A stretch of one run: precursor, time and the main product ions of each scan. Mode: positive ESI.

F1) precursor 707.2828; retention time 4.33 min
123.0367 4%
233.1303 4%
283.1328 6%
321.2075 3%
337.1031 12%
348.1197 4%
351.2017 5%
365.0441 4%
365.1339 100%
365.1872 4%
366.0931 4%
366.1371 20%
367.1367 5%
397.2018 4%
412.1366 4%
414.2233 5%
418.1491 4%
484.1219 4%

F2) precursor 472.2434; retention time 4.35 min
124.0759 7%
138.0861 4%
139.0720 5%
162.0908 3%
180.0988 100%
181.1015 11%
249.1503 3%
303.1664 16%
347.1577 14%

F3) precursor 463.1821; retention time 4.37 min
110.0685 15%
112.1117 9%
120.0765 13%
124.1139 14%
180.0984 20%
185.0691 9%
198.0715 8%
225.1279 8%
239.1239 8%
240.0987 8%
287.1421 10%
288.1273 8%
298.1271 8%
299.1356 8%
341.1422 8%
351.1794 9%
460.1667 10%
463.1829 100%

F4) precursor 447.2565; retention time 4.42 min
86.1044 7%
87.0206 7%
105.0291 6%
107.0451 6%
149.0633 6%
180.0726 7%
180.1016 6%
197.0839 8%
253.1843 8%
278.1480 7%
313.1965 9%
335.1344 6%
337.1985 6%
351.1878 7%
367.3258 6%
375.2346 100%
376.2313 13%
447.2546 60%

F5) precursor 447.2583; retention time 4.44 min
83.9285 6%
134.0470 6%
140.1032 5%
156.0739 6%
163.0431 5%
164.0813 5%
171.1142 5%
174.0741 6%
215.0617 5%
225.1147 5%
251.1772 5%
259.1790 5%
319.2048 5%
323.1635 5%
346.1548 6%
375.2364 100%
376.2300 12%
447.2542 72%

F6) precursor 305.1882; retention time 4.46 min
107.0699 5%
115.0042 5%
115.0469 5%
117.0670 6%
119.0843 4%
120.0788 11%
121.0617 4%
121.0832 21%
121.1032 4%
122.0898 7%
130.0704 4%
162.0836 7%
171.1248 5%
173.1260 6%
180.0985 100%
181.1010 15%
187.0590 8%
190.0584 5%

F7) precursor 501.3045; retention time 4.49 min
86.0914 11%
98.0924 25%
110.0643 6%
116.0660 18%
117.0698 7%
132.0776 9%
134.0915 20%
135.0941 9%
217.1688 76%
218.1862 6%
228.0426 10%
229.1516 10%
245.1609 100%
246.1632 29%
273.1547 28%
274.1570 7%
412.1752 7%
499.3010 6%

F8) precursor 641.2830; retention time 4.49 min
95.0433 5%
149.0572 6%
177.0508 5%
187.1374 5%
202.0799 10%
223.1240 3%
226.8720 4%
254.0494 3%
327.1201 4%
327.1646 100%
328.1638 18%
337.1067 19%
338.1062 6%
349.1621 4%
363.1801 5%
512.2747 4%
620.1992 3%
621.2620 4%

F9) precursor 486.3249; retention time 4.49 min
86.0899 12%
116.0666 12%
120.0774 29%
131.0702 15%
173.0726 8%
180.0921 8%
223.1422 16%
229.1471 11%
233.1619 100%
233.2493 7%
234.1613 11%
261.1552 16%
295.2130 8%
307.2274 7%
313.1484 9%
337.1446 8%
353.1097 7%
367.1672 8%

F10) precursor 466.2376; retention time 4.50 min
86.0928 17%
96.0775 8%
112.0737 16%
113.0633 9%
136.1097 11%
160.0834 10%
166.0824 12%
169.1309 18%
172.1145 9%
181.1297 55%
225.1573 100%
226.1577 15%
229.1283 8%
253.1486 9%
273.1632 15%
279.1651 10%
297.1179 8%
429.2403 11%

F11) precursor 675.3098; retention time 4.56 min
105.0285 3%
149.0556 12%
163.0730 25%
164.0753 6%
165.0760 4%
180.1006 10%
181.1001 4%
337.0706 3%
337.1027 44%
343.1545 4%
365.1327 100%
366.1416 3%
383.1267 14%
470.2578 8%

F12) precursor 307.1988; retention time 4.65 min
94.0597 3%
105.0666 10%
107.0676 5%
108.0768 14%
109.0838 8%
110.0911 6%
119.0819 4%
120.0784 3%
121.0835 4%
122.0926 100%
123.0977 18%
136.1112 3%
137.0573 3%
164.1059 14%
182.1129 24%
183.1165 6%
247.1795 6%
305.1591 3%

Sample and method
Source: Mus musculus
Instrument: maXis
This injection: material: feces; strain: C57BL/6NHsd
Study: Letrozole Treated Mice Fecal Metabolome
